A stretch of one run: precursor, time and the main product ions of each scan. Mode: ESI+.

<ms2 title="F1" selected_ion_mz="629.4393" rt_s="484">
<mz_array>207.0987 247.1305 317.2068 318.2182 333.2021 335.2184 389.2285 501.3182 541.3516 542.3483</mz_array>
<intensity_array>23 68 100 28 24 62 28 22 79 30</intensity_array>
</ms2>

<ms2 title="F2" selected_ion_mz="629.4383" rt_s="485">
<mz_array>207.0985 247.1298 317.2080 333.2061 335.2178 389.2274 501.3188 541.3503 542.3534 629.4396</mz_array>
<intensity_array>18 60 88 17 36 17 27 100 36 25</intensity_array>
</ms2>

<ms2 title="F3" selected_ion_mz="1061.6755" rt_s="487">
<mz_array>333.2007 531.3243 629.3672 755.4750 901.5701 973.5880 974.5897 975.5932 1059.6608 1061.6738</mz_array>
<intensity_array>13 12 14 17 18 58 33 13 31 100</intensity_array>
</ms2>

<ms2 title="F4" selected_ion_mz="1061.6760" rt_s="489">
<mz_array>333.2018 629.3655 755.4703 813.4775 843.5579 901.5650 973.5892 974.5929 975.5981 1061.6777</mz_array>
<intensity_array>15 16 13 15 13 15 52 33 11 100</intensity_array>
</ms2>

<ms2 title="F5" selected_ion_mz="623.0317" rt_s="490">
<mz_array>393.9709 413.9758 415.9734 455.9872 475.9927 477.9890 540.0062 541.0075 558.0185 623.0320</mz_array>
<intensity_array>22 13 13 19 23 37 99 10 32 100</intensity_array>
</ms2>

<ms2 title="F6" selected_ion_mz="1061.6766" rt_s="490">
<mz_array>333.2047 629.3658 741.4529 755.4708 813.4767 901.5664 973.5875 974.5921 975.5941 1061.6775</mz_array>
<intensity_array>9 11 9 14 18 18 58 34 11 100</intensity_array>
</ms2>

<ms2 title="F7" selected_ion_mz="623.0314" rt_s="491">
<mz_array>393.9691 413.9750 415.9727 455.9853 475.9921 477.9883 540.0041 558.0151 620.7046 623.0309</mz_array>
<intensity_array>20 16 14 18 22 42 95 32 12 100</intensity_array>
</ms2>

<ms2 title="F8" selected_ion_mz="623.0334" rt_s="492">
<mz_array>393.9707 413.9735 415.9696 455.9861 475.9933 477.9883 540.0061 558.0162 620.7036 623.0311</mz_array>
<intensity_array>23 13 14 17 20 36 96 30 12 100</intensity_array>
</ms2>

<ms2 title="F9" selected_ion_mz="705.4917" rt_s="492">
<mz_array>139.0378 184.0738 211.0593 223.1298 267.1216 351.1766 362.1676 463.2668 617.3995 618.4050</mz_array>
<intensity_array>44 59 53 77 36 39 37 48 100 32</intensity_array>
</ms2>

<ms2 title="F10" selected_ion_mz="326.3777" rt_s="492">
<mz_array>123.1156 149.1307 158.1547 256.2672 285.2776 286.2832 287.2921 324.3282 324.3683 326.3754</mz_array>
<intensity_array>6 7 5 37 28 7 6 5 7 100</intensity_array>
</ms2>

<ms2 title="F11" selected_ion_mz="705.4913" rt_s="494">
<mz_array>207.0998 263.1249 423.2366 435.2355 463.2668 487.2666 557.3444 575.3572 577.3696 617.4039</mz_array>
<intensity_array>37 37 45 35 64 100 49 80 32 43</intensity_array>
</ms2>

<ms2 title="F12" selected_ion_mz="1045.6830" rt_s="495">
<mz_array>587.3522 629.3641 643.3793 741.4482 885.5649 955.5831 957.5952 958.5975 1043.6680 1045.6835</mz_array>
<intensity_array>17 20 16 22 22 17 33 25 25 100</intensity_array>
</ms2>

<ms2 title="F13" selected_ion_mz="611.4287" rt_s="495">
<mz_array>317.2076 318.2100 319.2191 333.2030 335.2188 479.3455 608.6663 609.6649 611.4258</mz_array>
<intensity_array>100 27 4 5 9 3 27 12 36</intensity_array>
</ms2>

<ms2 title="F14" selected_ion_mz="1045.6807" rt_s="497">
<mz_array>701.4490 797.4872 883.5613 885.5716 917.5566 955.5706 956.5820 957.5939 1043.6599 1045.6844</mz_array>
<intensity_array>24 20 24 30 21 58 31 33 91 100</intensity_array>
</ms2>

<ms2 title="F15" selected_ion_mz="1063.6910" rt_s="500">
<mz_array>589.3433 603.3472 773.4477 901.5972 903.5817 917.5905 933.5571 934.5649 1061.6816 1063.6913</mz_array>
<intensity_array>11 10 9 10 20 9 13 9 14 100</intensity_array>
</ms2>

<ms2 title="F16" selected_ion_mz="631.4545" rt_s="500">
<mz_array>207.0987 233.1130 261.1458 291.1185 305.1321 317.2079 389.2285 501.3165 502.3185 631.4540</mz_array>
<intensity_array>34 17 10 12 10 50 11 100 29 18</intensity_array>
</ms2>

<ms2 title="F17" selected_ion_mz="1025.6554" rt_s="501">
<mz_array>557.3469 629.3607 669.3950 779.4689 781.4850 867.5643 868.5656 937.5573 939.5845 1025.6525</mz_array>
<intensity_array>39 35 57 54 68 61 44 43 53 100</intensity_array>
</ms2>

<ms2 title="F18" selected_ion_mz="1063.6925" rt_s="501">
<mz_array>589.3347 590.3402 603.3505 627.3602 757.4875 901.5979 903.5818 904.5787 917.5922 1063.6923</mz_array>
<intensity_array>13 7 9 8 9 8 27 12 9 100</intensity_array>
</ms2>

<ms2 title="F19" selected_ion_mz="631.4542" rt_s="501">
<mz_array>207.0991 261.1447 305.1326 317.2075 319.2254 333.2051 389.2314 501.3171 502.3227 631.4550</mz_array>
<intensity_array>33 27 24 59 13 13 21 100 27 26</intensity_array>
</ms2>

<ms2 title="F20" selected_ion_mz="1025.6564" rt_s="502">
<mz_array>517.3400 589.3382 629.3727 739.4588 741.4498 781.4905 867.5600 939.5743 941.5982 1025.6571</mz_array>
<intensity_array>50 43 71 51 54 44 70 49 92 100</intensity_array>
</ms2>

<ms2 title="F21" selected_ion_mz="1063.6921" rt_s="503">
<mz_array>589.3379 603.3568 629.3699 653.3724 741.4554 755.4768 813.4748 901.5725 1061.6738 1063.6931</mz_array>
<intensity_array>46 33 69 32 56 35 67 50 70 100</intensity_array>
</ms2>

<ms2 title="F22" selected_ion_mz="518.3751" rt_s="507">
<mz_array>249.0683 305.1306 306.1284 361.1921 362.1970 417.2564 418.2558 473.3184 474.3171</mz_array>
<intensity_array>7 32 6 100 19 38 9 11 5</intensity_array>
</ms2>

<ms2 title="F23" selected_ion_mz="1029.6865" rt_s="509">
<mz_array>335.2187 629.3672 669.4019 757.4856 781.4826 869.5753 939.5811 941.6003 1027.6722 1029.6818</mz_array>
<intensity_array>39 49 42 41 84 60 59 53 85 100</intensity_array>
</ms2>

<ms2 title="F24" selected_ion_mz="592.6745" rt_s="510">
<mz_array>135.1202 277.2167 284.3311 340.3912 590.6587 592.6722</mz_array>
<intensity_array>1 1 1 1 3 100</intensity_array>
</ms2>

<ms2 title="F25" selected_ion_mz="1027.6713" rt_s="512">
<mz_array>536.6096 537.6150 629.3625 669.4013 741.4497 869.5724 939.5829 941.5958 942.6074 1027.6682</mz_array>
<intensity_array>77 41 42 36 32 29 54 55 28 100</intensity_array>
</ms2>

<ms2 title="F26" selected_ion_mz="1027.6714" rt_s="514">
<mz_array>335.2204 629.3658 669.3945 683.4193 739.4694 821.5164 939.5798 940.5795 941.5974 1027.6700</mz_array>
<intensity_array>38 28 24 24 29 26 53 28 50 100</intensity_array>
</ms2>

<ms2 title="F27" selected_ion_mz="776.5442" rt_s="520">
<mz_array>184.0740 220.1720 238.1761 317.2465 341.3022 392.1801 535.4340 601.5179 602.5226 658.4502</mz_array>
<intensity_array>12 16 12 16 27 16 18 100 42 12</intensity_array>
</ms2>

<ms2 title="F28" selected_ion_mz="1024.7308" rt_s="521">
<mz_array>261.2206 277.2124 589.3340 629.3649 653.3623 741.4540 755.4724 813.4750 901.5671 941.5961</mz_array>
<intensity_array>62 49 60 79 49 98 67 91 91 100</intensity_array>
</ms2>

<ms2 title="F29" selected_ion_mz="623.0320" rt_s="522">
<mz_array>393.9698 413.9760 415.9732 455.9872 475.9926 477.9883 540.0055 558.0167 620.7051 623.0316</mz_array>
<intensity_array>24 17 14 19 27 37 100 34 18 94</intensity_array>
</ms2>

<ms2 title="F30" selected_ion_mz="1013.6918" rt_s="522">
<mz_array>317.2080 741.4908 781.4789 853.5795 885.5745 907.5908 923.5751 925.5984 926.6083 1013.6902</mz_array>
<intensity_array>20 19 21 29 22 22 19 94 48 100</intensity_array>
</ms2>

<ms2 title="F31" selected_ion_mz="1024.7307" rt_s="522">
<mz_array>159.1162 261.2186 557.3395 589.3255 613.3398 741.4570 755.4691 773.4454 901.5569 941.6035</mz_array>
<intensity_array>68 56 58 63 60 100 58 58 74 56</intensity_array>
</ms2>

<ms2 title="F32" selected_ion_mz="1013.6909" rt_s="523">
<mz_array>685.4602 741.4882 755.4965 781.4858 853.5854 867.5983 925.6039 926.6042 927.6119 1013.6974</mz_array>
<intensity_array>22 35 23 24 31 23 93 53 22 100</intensity_array>
</ms2>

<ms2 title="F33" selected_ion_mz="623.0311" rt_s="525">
<mz_array>393.9691 413.9747 415.9703 455.9868 475.9937 477.9874 540.0058 558.0160 620.7050 623.0315</mz_array>
<intensity_array>26 16 14 19 26 40 100 35 24 99</intensity_array>
</ms2>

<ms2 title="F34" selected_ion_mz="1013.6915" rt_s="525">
<mz_array>741.4461 755.4835 797.4771 885.5720 923.5865 924.5847 925.6025 926.6074 1011.6855 1013.6874</mz_array>
<intensity_array>36 26 23 43 43 24 54 27 28 100</intensity_array>
</ms2>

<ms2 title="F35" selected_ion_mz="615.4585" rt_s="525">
<mz_array>195.1013 207.0995 208.1017 247.1327 317.2077 319.2227 335.2188 337.2322 613.4382 615.4595</mz_array>
<intensity_array>5 100 9 8 6 7 9 15 6 10</intensity_array>
</ms2>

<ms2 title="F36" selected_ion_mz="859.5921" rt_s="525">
<mz_array>417.2222 577.3403 617.3627 618.3729 641.3679 711.4507 729.4535 730.4530 771.5043 859.5983</mz_array>
<intensity_array>55 65 66 39 54 39 100 50 89 72</intensity_array>
</ms2>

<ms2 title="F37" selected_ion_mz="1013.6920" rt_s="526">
<mz_array>699.4440 739.4798 851.5676 885.5750 923.5891 924.5870 925.6020 926.6158 1011.6756 1013.6863</mz_array>
<intensity_array>41 40 39 46 100 65 69 39 66 85</intensity_array>
</ms2>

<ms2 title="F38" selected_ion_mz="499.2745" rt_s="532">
<mz_array>107.0765 121.0845 177.1310 219.1746 284.3232 338.3829 496.5558 497.3299 497.5657 499.2723</mz_array>
<intensity_array>7 6 7 30 6 8 23 7 7 100</intensity_array>
</ms2>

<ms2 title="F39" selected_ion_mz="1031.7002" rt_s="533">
<mz_array>589.3422 601.3356 629.3619 741.4561 743.4678 769.4803 773.4519 903.5815 904.5867 1031.6982</mz_array>
<intensity_array>39 38 48 64 54 39 39 68 38 100</intensity_array>
</ms2>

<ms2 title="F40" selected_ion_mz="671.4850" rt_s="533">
<mz_array>335.2183 337.2726 391.2435 418.2700 431.2733 542.3927 583.3956 584.3992 653.4791 671.4857</mz_array>
<intensity_array>24 23 19 22 39 33 100 32 20 34</intensity_array>
</ms2>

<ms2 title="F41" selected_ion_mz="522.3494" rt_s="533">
<mz_array>161.0249 217.0804 268.2747 270.3149 282.3166 407.2486 519.3524 520.3635 520.5341 520.5810</mz_array>
<intensity_array>46 80 61 50 50 66 95 68 97 100</intensity_array>
</ms2>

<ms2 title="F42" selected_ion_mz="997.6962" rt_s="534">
<mz_array>335.2210 757.4870 797.5237 821.5208 891.5978 892.5962 909.6076 910.6122 911.6141 997.6951</mz_array>
<intensity_array>20 24 19 29 25 19 100 60 18 62</intensity_array>
</ms2>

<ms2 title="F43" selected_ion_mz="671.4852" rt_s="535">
<mz_array>184.0735 207.0986 337.2705 359.2554 391.2456 418.2648 431.2838 543.3681 544.3710 583.3976</mz_array>
<intensity_array>19 24 15 13 12 11 9 100 36 19</intensity_array>
</ms2>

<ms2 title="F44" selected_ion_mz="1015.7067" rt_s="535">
<mz_array>629.3693 739.4682 741.4576 773.4773 795.4973 885.5691 925.5868 927.6105 1013.7037 1015.7059</mz_array>
<intensity_array>35 29 39 42 29 41 38 35 51 100</intensity_array>
</ms2>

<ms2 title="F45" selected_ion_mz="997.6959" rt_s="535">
<mz_array>335.2183 727.4699 757.4869 796.5818 797.5178 821.5186 891.5981 909.6073 910.6121 997.6959</mz_array>
<intensity_array>23 17 30 16 19 27 27 100 59 63</intensity_array>
</ms2>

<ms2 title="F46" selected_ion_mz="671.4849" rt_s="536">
<mz_array>184.0725 207.0997 263.1258 333.1994 335.1522 335.2189 337.2686 543.3616 544.3656 671.4811</mz_array>
<intensity_array>8 16 13 5 6 6 5 100 29 10</intensity_array>
</ms2>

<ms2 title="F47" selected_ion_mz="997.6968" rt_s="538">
<mz_array>335.2193 717.4576 757.4891 781.4894 869.5797 870.5806 907.5934 909.6086 910.6129 997.6981</mz_array>
<intensity_array>39 39 65 49 99 46 42 85 47 100</intensity_array>
</ms2>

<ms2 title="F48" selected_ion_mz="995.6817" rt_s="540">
<mz_array>335.2162 741.4639 757.4741 781.4833 861.5477 869.5829 907.5980 909.5978 910.6043 995.6790</mz_array>
<intensity_array>57 50 59 59 43 100 49 62 44 91</intensity_array>
</ms2>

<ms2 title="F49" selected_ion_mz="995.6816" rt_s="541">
<mz_array>317.2049 557.3431 757.4857 779.4700 781.4866 869.5835 870.5793 907.5986 909.6051 995.6856</mz_array>
<intensity_array>55 61 82 59 70 72 59 66 100 72</intensity_array>
</ms2>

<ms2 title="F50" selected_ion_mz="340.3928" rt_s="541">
<mz_array>97.0878 116.1084 121.1043 180.1803 257.2664 282.3139 283.3184 296.3295 338.3347 340.3911</mz_array>
<intensity_array>2 5 2 2 2 24 2 3 13 100</intensity_array>
</ms2>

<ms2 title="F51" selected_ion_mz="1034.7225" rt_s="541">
<mz_array>589.3330 629.3699 741.4708 743.4706 770.4905 783.5024 903.5795 904.5994 1031.6942 1034.7209</mz_array>
<intensity_array>37 30 29 56 32 31 39 33 33 100</intensity_array>
</ms2>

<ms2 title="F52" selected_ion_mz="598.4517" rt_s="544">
<mz_array>195.0992 303.2358 317.2074 318.2144 319.2156 321.2355 497.3622 595.6852 598.4510</mz_array>
<intensity_array>4 3 100 10 7 4 4 5 40</intensity_array>
</ms2>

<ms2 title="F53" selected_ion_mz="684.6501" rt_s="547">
<mz_array>252.2670 264.2668 265.2574 270.2767 282.2781 283.2815 300.2877 648.6236 666.6359 667.6396</mz_array>
<intensity_array>13 55 19 15 100 18 53 13 50 19</intensity_array>
</ms2>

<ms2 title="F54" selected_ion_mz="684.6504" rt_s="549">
<mz_array>264.2680 265.2495 270.2775 282.2783 283.2815 300.2881 301.2904 648.6283 666.6390 667.6386</mz_array>
<intensity_array>42 15 7 100 23 50 7 13 35 15</intensity_array>
</ms2>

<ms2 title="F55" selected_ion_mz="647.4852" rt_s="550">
<mz_array>240.1357 263.1611 286.1442 303.1534 378.2283 518.3935 519.3663 559.3947 560.3947 647.4834</mz_array>
<intensity_array>32 37 38 34 32 31 95 100 45 44</intensity_array>
</ms2>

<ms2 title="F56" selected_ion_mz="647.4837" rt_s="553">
<mz_array>207.0997 247.1263 263.1207 286.1339 322.1662 335.2235 350.1677 519.3670 520.3654 647.4856</mz_array>
<intensity_array>21 28 14 17 18 13 10 100 18 9</intensity_array>
</ms2>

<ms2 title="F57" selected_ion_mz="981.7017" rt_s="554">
<mz_array>501.3539 669.4731 741.4903 764.5222 781.5153 805.5283 875.6044 893.6102 894.6130 981.6959</mz_array>
<intensity_array>27 29 32 30 24 24 40 100 50 66</intensity_array>
</ms2>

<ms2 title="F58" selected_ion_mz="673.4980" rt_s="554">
<mz_array>107.0897 184.0742 207.1027 263.1252 335.2226 361.2656 545.3830 546.3751 573.4857 671.3854</mz_array>
<intensity_array>10 36 19 19 8 8 100 24 11 47</intensity_array>
</ms2>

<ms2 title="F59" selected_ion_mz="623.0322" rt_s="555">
<mz_array>393.9703 413.9776 455.9859 475.9964 477.9891 540.0056 541.0099 558.0167 620.7076 623.0319</mz_array>
<intensity_array>25 15 22 21 41 100 16 37 41 78</intensity_array>
</ms2>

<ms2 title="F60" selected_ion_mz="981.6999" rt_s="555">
<mz_array>669.4736 741.4976 853.5763 875.5924 891.5994 893.6099 894.6120 895.6195 964.6982 981.7076</mz_array>
<intensity_array>31 30 25 26 24 100 46 27 28 45</intensity_array>
</ms2>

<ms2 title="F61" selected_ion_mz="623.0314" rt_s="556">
<mz_array>393.9696 413.9735 415.9734 455.9854 475.9934 477.9883 540.0060 558.0148 620.7067 623.0329</mz_array>
<intensity_array>30 21 17 22 23 43 97 32 50 100</intensity_array>
</ms2>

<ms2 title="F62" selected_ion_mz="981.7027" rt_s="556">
<mz_array>701.4597 741.4886 742.4948 765.4957 835.5795 853.5846 854.5786 893.6096 894.6185 981.6983</mz_array>
<intensity_array>31 52 37 62 33 84 33 100 41 68</intensity_array>
</ms2>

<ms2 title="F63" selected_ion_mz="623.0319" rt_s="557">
<mz_array>268.2994 393.9696 455.9881 475.9943 477.9890 540.0057 541.0099 558.0156 620.7054 623.0317</mz_array>
<intensity_array>19 19 19 27 35 100 16 33 40 78</intensity_array>
</ms2>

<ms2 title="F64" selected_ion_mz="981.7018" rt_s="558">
<mz_array>317.2096 667.4534 741.4910 742.4966 803.5079 853.5778 854.5882 891.5926 893.6099 981.6969</mz_array>
<intensity_array>43 42 75 38 45 100 59 96 57 48</intensity_array>
</ms2>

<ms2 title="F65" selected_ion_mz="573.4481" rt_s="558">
<mz_array>161.1189 277.2101 299.1981 317.2071 318.2104 319.2081 326.3725 473.3662 570.5613 573.4464</mz_array>
<intensity_array>4 5 4 100 21 5 4 4 4 75</intensity_array>
</ms2>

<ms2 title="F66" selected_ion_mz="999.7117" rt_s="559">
<mz_array>317.2108 335.2162 627.3922 739.4780 823.5397 824.5339 893.6111 911.6219 912.6239 999.7161</mz_array>
<intensity_array>25 31 22 24 60 43 29 100 51 42</intensity_array>
</ms2>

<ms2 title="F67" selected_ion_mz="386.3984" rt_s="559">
<mz_array>282.3146 283.3170 284.3302 285.3333 300.3274 301.3287 368.3851 369.3929</mz_array>
<intensity_array>62 17 100 11 85 18 17 5</intensity_array>
</ms2>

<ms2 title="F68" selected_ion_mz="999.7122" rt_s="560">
<mz_array>335.2211 429.2585 433.2552 627.3872 823.5325 824.5291 893.6122 911.6243 912.6271 999.7054</mz_array>
<intensity_array>40 33 32 34 40 31 42 100 80 74</intensity_array>
</ms2>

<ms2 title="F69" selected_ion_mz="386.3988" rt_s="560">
<mz_array>282.3148 283.3192 284.3308 285.3337 300.3249 301.3278 368.3866 369.3884 386.4030</mz_array>
<intensity_array>72 17 100 20 89 14 19 7 3</intensity_array>
</ms2>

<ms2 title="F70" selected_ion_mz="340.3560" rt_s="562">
<mz_array>95.0857 96.0903 97.1050 98.0950 123.1140 149.0271 295.3133 322.3445 323.3472 340.3552</mz_array>
<intensity_array>2 1 1 1 1 1 1 12 3 100</intensity_array>
</ms2>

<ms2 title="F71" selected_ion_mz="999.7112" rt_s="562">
<mz_array>557.3427 629.3638 669.3960 717.4577 739.4799 757.4841 781.4877 911.6274 912.6263 999.7115</mz_array>
<intensity_array>40 70 67 39 46 53 61 100 62 83</intensity_array>
</ms2>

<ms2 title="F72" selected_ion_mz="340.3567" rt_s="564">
<mz_array>97.0814 97.1058 99.1013 109.1027 121.1040 284.2845 296.3166 322.3428 323.3459 340.3554</mz_array>
<intensity_array>3 4 4 4 4 4 4 13 5 100</intensity_array>
</ms2>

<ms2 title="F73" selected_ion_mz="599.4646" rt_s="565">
<mz_array>121.1033 314.3372 317.2083 318.2128 319.2206 499.3719 599.4639</mz_array>
<intensity_array>4 3 95 17 4 4 100</intensity_array>
</ms2>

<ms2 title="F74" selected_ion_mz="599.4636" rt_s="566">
<mz_array>282.2825 301.2102 311.3135 317.2092 318.2107 319.2199 321.2358 593.6780 596.6352 599.4639</mz_array>
<intensity_array>4 4 5 100 30 4 6 4 5 78</intensity_array>
</ms2>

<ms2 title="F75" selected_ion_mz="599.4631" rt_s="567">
<mz_array>163.1459 305.2462 317.2082 318.2086 321.2356 343.2173 357.3847 596.6368 596.6931 599.4648</mz_array>
<intensity_array>9 9 100 16 9 14 8 13 7 90</intensity_array>
</ms2>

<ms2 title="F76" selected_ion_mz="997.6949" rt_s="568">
<mz_array>613.3352 685.4680 725.5066 743.4637 819.5684 837.5802 871.5944 909.6036 910.6089 997.6971</mz_array>
<intensity_array>64 42 49 48 50 48 47 100 56 57</intensity_array>
</ms2>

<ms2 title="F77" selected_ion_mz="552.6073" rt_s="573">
<mz_array>267.2685 282.3151 284.3228 296.3279 297.3300 300.3284 356.3878 357.3925 550.6201 552.6059</mz_array>
<intensity_array>15 8 7 70 12 8 80 18 100 81</intensity_array>
</ms2>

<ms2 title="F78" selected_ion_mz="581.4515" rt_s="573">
<mz_array>282.2833 296.3306 300.3231 301.2128 302.2093 303.2283 324.3641 578.6210 578.6569 579.6321</mz_array>
<intensity_array>18 10 47 40 10 11 12 100 80 89</intensity_array>
</ms2>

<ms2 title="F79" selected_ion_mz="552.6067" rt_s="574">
<mz_array>267.2697 296.3309 297.3351 300.3244 356.3869 357.3916 508.5481 534.5745 550.6254 552.5999</mz_array>
<intensity_array>25 44 12 9 61 18 8 6 100 72</intensity_array>
</ms2>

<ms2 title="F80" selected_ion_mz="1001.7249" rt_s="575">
<mz_array>389.2310 599.3619 629.3671 687.4940 699.4473 783.5087 871.5941 913.6441 914.6410 1001.7248</mz_array>
<intensity_array>30 26 49 34 35 62 35 100 60 71</intensity_array>
</ms2>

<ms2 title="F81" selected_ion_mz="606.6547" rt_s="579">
<mz_array>142.0650 282.3105 284.3303 296.3327 297.3312 301.3304 323.3392 352.3902 604.4929 606.6569</mz_array>
<intensity_array>4 4 7 15 5 4 4 4 6 100</intensity_array>
</ms2>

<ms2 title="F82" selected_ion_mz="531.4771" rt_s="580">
<mz_array>139.0899 172.1819 179.1390 229.1558 283.2615 284.3322 397.8036 529.4023 529.4557 531.4710</mz_array>
<intensity_array>4 4 4 4 5 7 4 9 53 100</intensity_array>
</ms2>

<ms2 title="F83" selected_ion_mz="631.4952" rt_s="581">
<mz_array>362.1900 418.2503 419.2477 474.3120 475.3156 476.3188 530.3727 531.3780 586.4418 587.4419</mz_array>
<intensity_array>5 20 5 100 31 7 63 18 27 14</intensity_array>
</ms2>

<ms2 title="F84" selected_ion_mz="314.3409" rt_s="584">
<mz_array>128.1465 170.1877 226.2518 241.2763 254.2850 268.3032 282.3151 283.3194 312.3716 314.3426</mz_array>
<intensity_array>5 7 11 5 9 14 100 32 6 14</intensity_array>
</ms2>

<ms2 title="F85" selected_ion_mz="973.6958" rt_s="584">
<mz_array>661.4628 701.4920 725.5085 739.5142 813.5948 827.6060 885.6140 886.6094 887.6127 973.6989</mz_array>
<intensity_array>24 40 44 24 37 20 100 63 26 63</intensity_array>
</ms2>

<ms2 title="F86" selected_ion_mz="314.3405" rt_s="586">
<mz_array>184.2089 198.2242 212.2391 226.2532 240.2651 244.2605 268.2968 282.3144 283.3188 314.3437</mz_array>
<intensity_array>4 5 8 13 5 5 4 100 26 8</intensity_array>
</ms2>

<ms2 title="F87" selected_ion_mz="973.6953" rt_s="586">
<mz_array>333.2037 335.2154 661.4598 701.4991 702.5007 813.5922 814.5869 885.6098 886.6122 973.7002</mz_array>
<intensity_array>31 52 34 41 34 57 43 100 45 87</intensity_array>
</ms2>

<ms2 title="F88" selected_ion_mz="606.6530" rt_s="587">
<mz_array>267.2644 296.3335 298.3467 323.3365 340.3965 352.3918 356.3878 590.6730 604.6522 606.6527</mz_array>
<intensity_array>9 4 4 3 5 9 4 3 5 100</intensity_array>
</ms2>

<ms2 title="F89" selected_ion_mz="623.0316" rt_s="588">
<mz_array>300.3233 393.9719 455.9844 475.9940 477.9891 540.0080 541.0065 558.0144 620.7067 623.0328</mz_array>
<intensity_array>20 15 23 25 45 95 17 30 70 100</intensity_array>
</ms2>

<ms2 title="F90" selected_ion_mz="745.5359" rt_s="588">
<mz_array>333.2069 335.2182 336.2177 433.3070 434.3077 497.2841 618.4375 658.4641 743.5183 745.5345</mz_array>
<intensity_array>9 49 15 100 35 11 10 10 17 99</intensity_array>
</ms2>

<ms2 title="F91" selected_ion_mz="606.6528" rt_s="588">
<mz_array>209.1164 267.2640 284.3344 296.3353 300.3287 323.3354 352.3908 590.6739 604.6689 606.6549</mz_array>
<intensity_array>4 8 8 6 6 8 6 3 5 100</intensity_array>
</ms2>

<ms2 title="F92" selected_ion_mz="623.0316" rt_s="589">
<mz_array>300.3244 393.9678 413.9771 455.9839 475.9895 477.9894 540.0032 558.0145 620.7053 623.0295</mz_array>
<intensity_array>20 22 14 21 24 36 100 24 78 74</intensity_array>
</ms2>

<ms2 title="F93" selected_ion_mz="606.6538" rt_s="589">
<mz_array>267.2682 296.3280 300.3232 323.3248 356.3841 433.2926 590.6371 604.6335 604.6768 606.6529</mz_array>
<intensity_array>12 7 7 8 5 4 4 9 4 100</intensity_array>
</ms2>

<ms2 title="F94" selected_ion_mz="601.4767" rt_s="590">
<mz_array>124.0854 207.1011 221.1614 317.2048 318.2082 473.3553 475.3599 599.4683 599.5305 601.4780</mz_array>
<intensity_array>5 11 5 88 16 5 6 5 9 100</intensity_array>
</ms2>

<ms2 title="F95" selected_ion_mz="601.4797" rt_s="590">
<mz_array>115.9637 138.1372 166.0997 173.1311 317.2085 318.2108 319.2133 403.2879 599.6281 601.4821</mz_array>
<intensity_array>4 5 4 5 100 20 7 5 5 50</intensity_array>
</ms2>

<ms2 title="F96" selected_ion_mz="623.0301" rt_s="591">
<mz_array>300.3247 331.9548 393.9679 413.9760 475.9909 477.9873 540.0035 558.0079 620.7041 623.0300</mz_array>
<intensity_array>28 14 14 20 20 31 63 23 100 60</intensity_array>
</ms2>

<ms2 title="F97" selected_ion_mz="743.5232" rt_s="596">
<mz_array>247.1283 335.2159 431.2909 433.3057 434.3092 490.3049 497.2934 615.3953 655.4265 743.5168</mz_array>
<intensity_array>19 48 60 100 31 26 19 19 40 26</intensity_array>
</ms2>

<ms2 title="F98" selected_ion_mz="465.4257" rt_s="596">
<mz_array>109.0992 116.1106 125.0678 214.2464 338.3643 352.3856 356.3868 368.3889 463.1684 465.4281</mz_array>
<intensity_array>3 3 4 4 4 4 8 3 3 100</intensity_array>
</ms2>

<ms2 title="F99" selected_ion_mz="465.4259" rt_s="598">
<mz_array>196.1730 238.0551 254.2796 267.2686 284.3261 314.3345 338.3770 356.3893 357.3928 465.4260</mz_array>
<intensity_array>2 2 2 2 2 2 4 8 3 100</intensity_array>
</ms2>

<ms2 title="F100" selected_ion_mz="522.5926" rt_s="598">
<mz_array>97.1055 208.2015 239.2359 267.2666 268.2986 270.3115 282.3082 300.3327 520.5870 522.5914</mz_array>
<intensity_array>4 4 9 4 5 13 4 4 10 100</intensity_array>
</ms2>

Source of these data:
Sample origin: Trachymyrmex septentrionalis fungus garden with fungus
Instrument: maXis
Sample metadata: strain: JKS1884; material: fungus garden; extract: dichloromethane-methanol 2:1; method: C18 reverse phase, ESI positive, maXis Q-TOF
Title: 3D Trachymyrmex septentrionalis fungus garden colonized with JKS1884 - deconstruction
